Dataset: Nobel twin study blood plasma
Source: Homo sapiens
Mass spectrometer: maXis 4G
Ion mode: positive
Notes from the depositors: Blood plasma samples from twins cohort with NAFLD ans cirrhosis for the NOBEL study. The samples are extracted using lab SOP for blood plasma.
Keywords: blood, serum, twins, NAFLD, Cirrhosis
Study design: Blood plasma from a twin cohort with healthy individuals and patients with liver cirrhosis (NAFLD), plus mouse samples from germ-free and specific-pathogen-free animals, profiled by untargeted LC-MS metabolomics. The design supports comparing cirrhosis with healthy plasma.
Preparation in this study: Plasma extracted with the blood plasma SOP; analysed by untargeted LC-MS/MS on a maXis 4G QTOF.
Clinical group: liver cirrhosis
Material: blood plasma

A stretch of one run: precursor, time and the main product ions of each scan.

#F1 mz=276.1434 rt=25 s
108.9470	10
130.0453	14
132.0784	12
132.1006	38
144.0135	11
149.0197	15
173.9857	14
205.0756	8
212.1337	30
214.1192	13
230.1340	13
232.9523	6
243.9070	11
249.0836	8
258.1333	26
259.1422	8
276.1420	100

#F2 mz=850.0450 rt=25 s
202.9738	6
203.0586	10
204.0695	6
233.9177	6
242.9506	6
245.9329	9
319.9346	7
352.0442	5
390.0779	6
458.0006	5
487.1229	6
543.9520	7
550.7494	6
597.9680	7
682.9819	7
693.9970	12
698.9818	6
708.9580	6
808.0006	100
808.9964	21
809.0253	19
810.0002	10

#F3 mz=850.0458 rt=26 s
163.9482	5
182.9682	6
185.0393	6
203.0546	9
226.0442	6
227.9234	12
230.9257	7
236.9568	7
245.9388	6
248.9130	5
349.9907	6
359.9417	9
451.9583	12
471.9571	5
526.8271	5
543.9565	5
560.9983	7
675.9806	18
680.6036	5
807.9993	100
809.0140	17
850.0565	17

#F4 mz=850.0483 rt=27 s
149.0180	4
164.9182	5
203.0579	7
227.0467	4
227.9272	9
229.9193	4
233.9806	4
254.9292	6
256.1129	4
267.9414	4
319.9349	7
345.9948	4
426.0210	4
441.9408	4
526.8283	4
563.9691	9
566.9794	5
675.9742	4
807.9969	100
808.4364	5
808.9890	20
850.0606	17

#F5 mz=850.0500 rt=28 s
175.9864	7
203.0522	5
204.0612	8
236.9580	13
245.9351	5
253.9899	7
281.1380	5
290.9206	5
319.9330	11
359.9398	8
389.0819	5
411.9421	6
485.0055	6
561.9650	5
655.9642	5
669.8705	5
675.9769	9
807.9050	6
807.9973	100
808.9902	12
810.0103	10
850.0444	15

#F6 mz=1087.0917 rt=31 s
103.0528	5
166.0885	16
173.0752	5
173.9967	4
175.9930	7
227.9274	7
229.9146	7
299.9250	5
433.9453	6
448.0261	5
657.0917	5
677.9729	23
686.3724	4
712.7753	4
789.9966	8
922.0086	100
923.0062	10
923.9908	6
924.0367	5
944.0027	6
1036.3953	5
1066.7224	4

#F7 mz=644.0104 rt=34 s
138.9085	9
210.0465	23
225.1139	13
258.0441	11
317.1376	7
320.8411	11
330.8443	13
360.1305	5
366.8505	7
390.7538	6
412.0010	8
426.7817	11
453.1136	12
468.1123	9
486.8487	9
527.0577	7
556.1038	10
644.0162	100

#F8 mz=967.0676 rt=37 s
80.9488	9
196.0933	9
197.1009	11
211.9501	11
234.9572	9
240.9060	12
261.9857	13
317.9297	8
321.9296	22
354.7835	9
453.9766	10
488.8093	11
504.1274	8
531.7495	8
565.9498	8
638.7537	9
698.8234	11
921.9331	12
922.0088	100
923.0139	33
924.0063	16
941.0043	8

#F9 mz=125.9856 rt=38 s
80.9911	7
83.0589	12
84.9587	100
85.9609	13
86.9558	13
88.9287	7
97.0085	3
102.9677	16
106.9435	7
106.9870	13
115.0289	13

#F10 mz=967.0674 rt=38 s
160.9671	10
193.9972	7
195.0628	14
208.0377	8
233.9726	9
321.9263	10
325.9694	8
337.0972	8
420.7054	8
424.9426	7
438.0009	7
537.9627	8
543.9641	8
570.9496	8
677.9816	21
751.9965	8
770.1677	9
785.4262	12
789.9889	10
919.2477	8
922.0125	100
923.0183	25

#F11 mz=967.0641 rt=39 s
143.0645	8
154.9721	8
155.9807	15
211.9449	10
238.9569	9
259.9336	10
282.0684	12
322.0077	9
398.8465	9
431.0852	11
479.1901	7
565.9680	8
609.0054	7
628.6992	14
663.0102	9
677.9805	14
920.3727	9
921.0981	10
922.0064	100
922.9358	7
923.0035	36
924.0027	13

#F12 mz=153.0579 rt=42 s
93.0327	100
111.0387	14
128.9750	30
131.0040	56
134.0957	23
134.9894	31
135.0401	21
136.0381	20
137.0418	27

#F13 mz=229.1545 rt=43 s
83.0231	16
97.9698	12
98.9762	13
114.0440	17
114.9342	19
124.0733	14
128.9354	16
142.0901	14
145.9321	18
158.9959	16
163.0309	13
168.0549	15
169.0004	16
181.9525	35
182.9911	15
186.1064	14
187.0282	19
193.1127	15
204.9498	17
207.0217	23
210.1526	22
229.1571	100

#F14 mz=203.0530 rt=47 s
84.9603	24
97.9711	9
113.9601	15
118.9419	27
125.9862	10
131.9735	15
136.9533	27
140.0734	9
141.9588	95
142.9825	11
145.0190	11
145.0586	10
146.0669	9
159.9686	100
160.9707	11
160.9920	25
161.0122	14
163.0289	17
177.9799	25
178.9973	18
181.0237	9
203.0566	35

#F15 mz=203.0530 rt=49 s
84.9568	21
97.9664	27
113.9672	17
118.9420	81
133.9797	15
136.9337	20
136.9561	27
136.9808	17
141.9585	60
143.9630	31
145.0123	20
145.0669	46
155.9951	14
158.9769	15
159.9715	100
160.9626	23
161.0199	16
179.0015	29
179.9962	17
181.0479	14
182.1045	19
203.0530	91

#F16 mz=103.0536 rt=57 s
79.0182	10
84.0792	4
84.9585	11
103.0542	100

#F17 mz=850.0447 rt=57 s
82.9439	6
193.1113	6
228.9173	5
230.9211	6
236.9628	9
250.9077	14
254.9675	5
298.9433	6
309.9643	6
375.4222	7
454.9731	7
469.9572	6
485.9696	5
543.9442	7
601.6268	5
633.8260	9
676.0539	6
807.9128	5
808.0073	100
808.9819	6
809.0236	5
850.0511	26

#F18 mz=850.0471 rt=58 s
173.0385	4
227.9243	14
228.9101	7
245.9364	4
246.9201	8
256.9718	4
258.9563	4
367.0573	5
486.9106	5
559.0390	4
622.0327	7
635.9658	4
655.9772	5
675.9976	6
686.1642	7
687.8419	5
693.9918	4
807.9210	5
807.9965	100
809.0062	11
812.1198	4
850.0434	11

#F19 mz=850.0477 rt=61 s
212.9161	6
225.9265	10
228.9057	6
245.9346	15
248.9164	4
313.9450	5
317.9415	9
339.9345	5
415.8988	5
523.9490	4
601.9736	4
609.1130	6
620.8738	5
653.3004	4
655.9753	6
675.9885	5
684.0498	5
696.1340	4
699.8669	4
807.9993	100
809.0092	12
850.0520	15

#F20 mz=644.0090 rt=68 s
242.0533	7
244.9305	6
319.1984	10
337.2096	7
405.0219	6
440.8292	14
475.0382	7
478.7364	8
483.8669	7
499.7448	14
503.9447	10
509.4198	7
511.7586	4
545.3531	16
546.8939	9
551.9882	11
586.8542	6
599.4680	9
627.2194	9
644.0150	100

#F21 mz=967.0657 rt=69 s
190.9508	11
245.9352	14
357.3784	16
362.8618	11
392.8026	13
397.8315	13
411.9408	13
434.9693	12
457.9492	15
464.8402	16
512.8524	13
565.9539	23
584.6596	13
662.4415	14
677.9324	11
677.9788	16
747.6558	11
751.2272	15
792.9544	15
921.8079	14
922.0128	100
923.0461	14

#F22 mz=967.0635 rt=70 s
152.9482	7
205.0644	10
218.9718	6
287.0047	9
291.9355	8
347.9710	8
362.9952	15
413.8847	10
442.9807	13
469.7245	15
504.1101	10
509.1707	12
526.0089	7
597.4733	7
620.3107	10
678.2906	10
683.8828	7
835.2703	10
858.0514	9
904.9096	9
922.0045	100
923.0146	19

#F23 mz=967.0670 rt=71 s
228.9075	8
236.9619	10
276.8741	13
331.9075	13
350.8963	13
364.9804	13
451.9530	12
497.7834	7
539.7182	11
554.0457	10
565.9572	14
566.0014	13
583.8675	12
630.8740	8
678.9619	12
708.6599	8
727.9584	8
760.7696	9
922.0073	100
923.0169	14
924.0054	12
944.0018	10

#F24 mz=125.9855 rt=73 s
84.9585	100
94.0348	7
97.0321	7
102.9706	10
106.9412	8
110.0073	8
120.9824	6
125.9856	13

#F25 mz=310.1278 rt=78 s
97.0284	14
120.0816	16
125.1360	20
136.0780	45
154.0490	37
162.0860	13
166.0892	29
169.0323	15
180.9711	15
181.0830	14
182.0800	28
183.0652	22
237.0370	16
248.1347	15
257.0419	13
266.9980	14
271.7675	15
290.8982	19
291.0570	19
292.1226	15
303.1873	14
310.1308	100

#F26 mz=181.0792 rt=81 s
84.9596	16
97.0062	5
97.9701	7
99.0047	5
99.9453	6
100.9920	5
111.9847	6
121.0545	8
127.0505	6
136.0771	6
140.9607	6
141.9585	27
148.9803	5
150.9562	3
150.9897	8
158.0253	9
159.9694	100
161.9660	3
162.0926	6
163.9382	5
169.9821	5
176.9902	7

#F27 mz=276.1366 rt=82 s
100.1115	48
110.1048	5
149.0155	5
149.0570	8
150.0526	6
162.9753	8
184.0497	7
189.9561	7
193.0365	9
202.9805	9
207.0220	8
209.0827	7
217.0160	11
220.0681	8
222.0707	6
229.0719	8
233.0311	8
237.0531	5
239.9016	11
257.9734	8
258.2490	6
276.1359	100

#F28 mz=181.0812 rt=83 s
81.9594	11
88.9321	14
89.9382	9
99.9481	8
111.9465	10
113.9620	12
118.9457	13
119.0828	17
131.9745	10
138.0655	23
139.9604	16
140.9514	11
141.0495	12
141.9592	66
158.9774	15
159.9678	100
162.0914	12
164.9996	4

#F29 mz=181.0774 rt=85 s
90.9475	6
96.9638	9
97.9677	12
98.9356	6
99.0064	9
113.9626	9
115.0422	8
123.0771	13
124.9606	7
131.9648	7
134.9265	10
135.0666	8
135.9883	8
138.0642	24
139.1189	7
139.9584	8
141.9190	9
141.9577	100
156.9806	6
159.9684	62
177.9840	7
181.0739	56

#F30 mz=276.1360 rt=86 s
76.8729	4
99.1177	11
100.1108	60
113.0677	7
125.0831	7
131.0078	9
132.0620	10
132.0795	6
152.0686	10
156.0516	3
156.1072	10
168.0778	9
169.0283	13
184.0576	20
185.0741	11
186.9811	9
208.8661	7
215.0219	14
220.0774	5
233.0402	8
264.7496	4
276.1353	100

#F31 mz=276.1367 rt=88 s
98.9629	6
100.1118	20
109.0706	7
113.9639	6
129.0685	8
132.0543	13
142.0087	6
156.9969	7
167.0199	7
172.9888	6
174.9883	7
177.9891	5
184.0506	7
186.0468	7
188.0069	7
191.0825	8
195.0550	7
220.0882	7
233.1477	9
249.1003	8
267.0466	7
276.1356	100

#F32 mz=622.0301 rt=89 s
205.0974	10
207.9520	3
210.9156	2
210.9545	2
227.0831	3
227.9255	5
232.9769	2
246.9206	4
247.9321	5
248.9836	3
251.0667	2
254.9280	4
256.9820	2
290.9286	3
309.9478	7
455.9865	2
477.9791	2
539.9960	8
540.9869	2
558.0067	3
618.7783	4
622.0273	100

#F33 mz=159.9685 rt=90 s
86.9621	14
97.9684	13
117.0568	36
117.9578	9
118.9424	12
124.0791	9
130.0702	14
132.0806	100
140.9705	15
141.0923	22
141.9644	10
159.9663	15

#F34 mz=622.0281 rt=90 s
189.0759	2
205.0996	12
206.0946	3
210.0436	2
235.0950	2
245.9357	2
247.9291	3
249.0749	3
274.9310	4
331.9514	2
351.9620	2
413.9808	2
416.9666	2
417.1490	2
456.4402	2
475.9957	4
477.0011	2
477.9904	6
540.0103	5
552.0767	3
558.0255	2
622.0301	100

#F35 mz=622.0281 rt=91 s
110.9796	3
144.0800	5
146.0487	3
188.0721	24
189.0779	5
191.9574	5
203.9693	4
205.0970	15
245.9362	5
269.9397	7
287.9411	6
290.9300	4
331.9512	4
349.9592	5
353.9484	4
393.9765	7
455.9882	4
459.0064	3
467.7747	3
477.9828	4
540.0048	15
622.0287	100

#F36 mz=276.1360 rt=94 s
100.1116	55
101.1146	2
132.0559	4
141.0039	1
149.0840	1
167.0223	2
184.0516	5
185.0405	1
220.0719	4
222.0665	1
233.0333	1
276.1364	100

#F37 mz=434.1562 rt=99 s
98.8551	8
128.8942	6
133.0559	15
143.9889	7
159.1290	8
178.0144	13
184.0504	100
186.0477	15
225.0440	8
231.1016	6
235.0715	10
240.1179	14
256.0070	10
276.0949	7
281.9076	10
316.8634	8
360.0874	20
362.0802	7
378.1010	14
391.9931	8
432.1391	12
434.1573	56

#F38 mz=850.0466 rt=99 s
180.0226	6
227.0910	7
239.0460	6
246.1579	6
299.9293	15
340.0945	6
340.9295	6
359.0273	8
371.0488	7
429.0073	9
446.0832	6
489.2529	10
563.9791	8
564.9352	8
671.3124	6
675.3536	6
737.0121	6
760.9054	6
807.9949	100
809.0101	7
847.4779	8
850.0352	24

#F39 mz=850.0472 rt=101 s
116.0283	6
167.9387	7
175.0363	7
185.9450	7
230.9248	8
286.0331	8
291.9692	11
391.0733	10
410.9873	6
469.9628	9
537.9588	6
542.9512	9
583.9637	7
607.1962	12
657.5784	6
665.5068	8
695.9978	6
733.0132	6
807.9980	100
809.0027	21
847.0208	7
850.0496	26

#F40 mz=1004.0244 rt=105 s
80.9487	9
102.9960	14
173.0778	8
292.0527	13
356.0056	9
388.8452	16
451.1802	13
613.9598	10
689.9641	10
712.9750	9
726.7643	11
760.5967	9
768.4475	11
773.1055	12
775.9309	9
789.8840	10
797.6639	8
841.9424	10
850.9569	19
943.9915	100
944.9946	15
954.5899	8

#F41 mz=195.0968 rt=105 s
83.0619	2
117.0341	2
123.0427	2
124.1128	2
126.0873	4
134.0127	2
135.0423	3
135.1144	4
135.9012	2
138.0655	28
139.0751	3
150.0260	2
153.0098	4
153.1246	3
154.9702	3
155.0296	2
159.1134	3
160.0899	2
175.9921	2
177.0779	3
177.7994	2
195.0929	100

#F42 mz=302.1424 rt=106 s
132.0567	13
147.0404	5
149.0829	16
156.9843	5
164.0710	10
164.9208	6
165.0811	4
169.1236	6
175.1475	5
178.9505	6
195.1126	4
214.0509	4
216.1191	12
228.0680	100
229.0734	16
230.0617	8
230.9472	5
246.0410	4
246.0823	35
250.1611	5
253.0080	5
302.1437	81

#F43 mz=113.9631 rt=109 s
90.9485	6
97.0570	8
113.9644	100

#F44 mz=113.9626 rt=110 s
90.9472	19
91.9449	10
99.0081	10
113.9635	100

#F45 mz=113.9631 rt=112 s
90.9497	4
113.9620	100

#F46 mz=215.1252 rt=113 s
98.1077	12
172.9502	9
172.9927	8
176.0319	14
181.1244	10
183.9162	11
188.9816	14
197.0062	15
215.1279	100

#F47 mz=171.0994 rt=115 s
86.9774	16
108.9794	18
110.9596	14
121.0533	27
124.0828	13
133.0990	13
140.0280	20
143.9948	14
144.0951	6
147.0454	21
156.9902	9
171.0970	100

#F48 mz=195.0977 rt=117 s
137.0975	27
138.0638	23
148.0424	25
149.0672	19
152.9524	12
155.0634	25
174.9797	19
179.1019	14
195.0962	100

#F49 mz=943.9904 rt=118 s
232.9849	11
304.8896	4
342.9751	5
378.9911	4
433.0216	5
480.9388	5
488.0759	4
512.8904	4
539.0583	4
637.1084	5
642.7159	5
645.0460	4
673.0629	6
676.9026	6
699.0058	6
725.9899	5
752.4467	5
754.4213	7
763.4875	5
792.9717	6
873.4819	9
943.9888	100

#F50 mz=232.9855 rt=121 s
86.0949	25
113.9635	12
125.9346	13
131.9303	19
132.8876	14
143.9951	23
145.0170	11
146.9977	12
153.0297	13
163.0246	17
169.9858	17
175.0160	14
186.9873	18
191.9574	15
199.8404	16
205.0465	12
206.0282	12
208.1759	15
208.9451	17
208.9789	15
211.1316	15
232.9865	100

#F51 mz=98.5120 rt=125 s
77.9990	100
87.0017	97
90.0068	92
96.0055	62

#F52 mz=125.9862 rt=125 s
80.0492	11
84.9605	100
109.0632	15
115.0237	15
116.9670	19

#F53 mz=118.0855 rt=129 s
90.9046	8
96.0112	8
100.0773	13
118.0855	100

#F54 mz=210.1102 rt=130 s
86.0942	4
98.9885	9
99.0016	9
103.0527	5
108.9903	9
126.9994	9
136.9562	7
138.1268	5
139.1219	8
149.0946	8
150.9230	8
164.2043	6
167.0011	3
167.0512	11
181.0372	5
181.1328	6
191.0648	14
210.1115	100

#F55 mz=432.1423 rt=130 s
86.0944	18
89.0559	16
98.9984	15
131.0714	13
145.0532	16
159.0283	15
167.0457	23
168.0452	17
170.0529	15
184.0544	18
193.9473	16
244.9585	14
315.1324	14
331.2231	12
335.9262	14
358.1891	13
373.0845	17
373.8282	13
412.0478	15
416.2542	14
430.2945	16
432.1383	100

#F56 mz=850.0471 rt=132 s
228.9087	11
234.9615	8
246.9229	9
288.0032	10
309.0273	9
344.9575	8
389.9829	6
422.8508	7
431.9348	7
452.9466	8
456.8622	6
543.9603	10
643.7474	7
655.9573	6
673.8817	6
698.6533	7
779.0219	7
800.5187	10
808.0040	100
808.9980	14
847.4407	10
850.0515	24

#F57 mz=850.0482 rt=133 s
154.9968	6
188.9511	5
227.9233	13
229.1036	6
246.9207	6
248.9272	8
251.1583	9
297.9373	14
300.9426	6
312.8964	6
359.9552	10
446.9473	7
471.9191	6
523.9462	6
612.9585	6
629.4609	7
635.0854	7
635.9783	8
638.9966	7
679.2737	7
807.9953	100
808.9904	12

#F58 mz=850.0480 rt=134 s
83.0098	3
175.9844	4
228.9068	10
245.9435	6
246.9277	3
258.9655	3
259.0741	3
359.0718	4
391.9264	4
392.8911	3
408.8335	3
482.8850	3
586.8391	3
595.0737	3
675.9705	7
695.9894	4
807.9250	4
807.9993	100
808.7651	3
808.9244	5
809.0172	11
850.0417	13

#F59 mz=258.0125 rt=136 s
97.0993	7
111.1466	8
141.9553	11
145.0512	12
145.0671	16
158.9568	16
161.9735	10
167.0447	10
177.9879	12
202.0986	5
233.1400	10
240.0964	26
241.0429	13
241.9658	6
256.0110	26
258.0122	100

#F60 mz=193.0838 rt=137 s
80.9916	15
83.0198	18
84.9587	10
117.0918	9
124.0885	7
132.0043	13
133.0833	12
135.0409	9
138.0693	15
138.8960	8
149.9956	13
150.0144	13
151.0154	13
151.0717	16
151.9680	9
152.9365	10
163.0397	12
165.0066	6
170.9817	17
178.0207	12
180.9810	18
193.0816	100

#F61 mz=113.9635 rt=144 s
95.0549	6
96.0422	5
97.9317	6
97.9908	5
113.9636	100

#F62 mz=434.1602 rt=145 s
86.0225	11
113.0213	19
159.0259	13
168.0338	12
168.0584	43
170.0595	10
170.9086	10
172.9937	10
185.0204	10
188.0064	9
213.0518	10
222.1071	9
225.0115	10
231.8944	9
274.9814	9
278.9136	11
297.0454	10
330.9689	16
393.8171	9
425.8930	9
429.1407	9
434.1598	100

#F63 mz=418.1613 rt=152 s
85.0253	12
135.0035	12
168.0538	85
169.0581	9
170.0524	26
186.0688	21
213.0718	12
222.1027	10
248.9982	11
249.0583	11
260.9764	10
275.0891	9
313.1705	12
318.0745	12
326.8500	10
336.8604	13
354.0423	10
362.0759	11
363.1074	11
373.9493	12
400.8140	11
418.1666	100
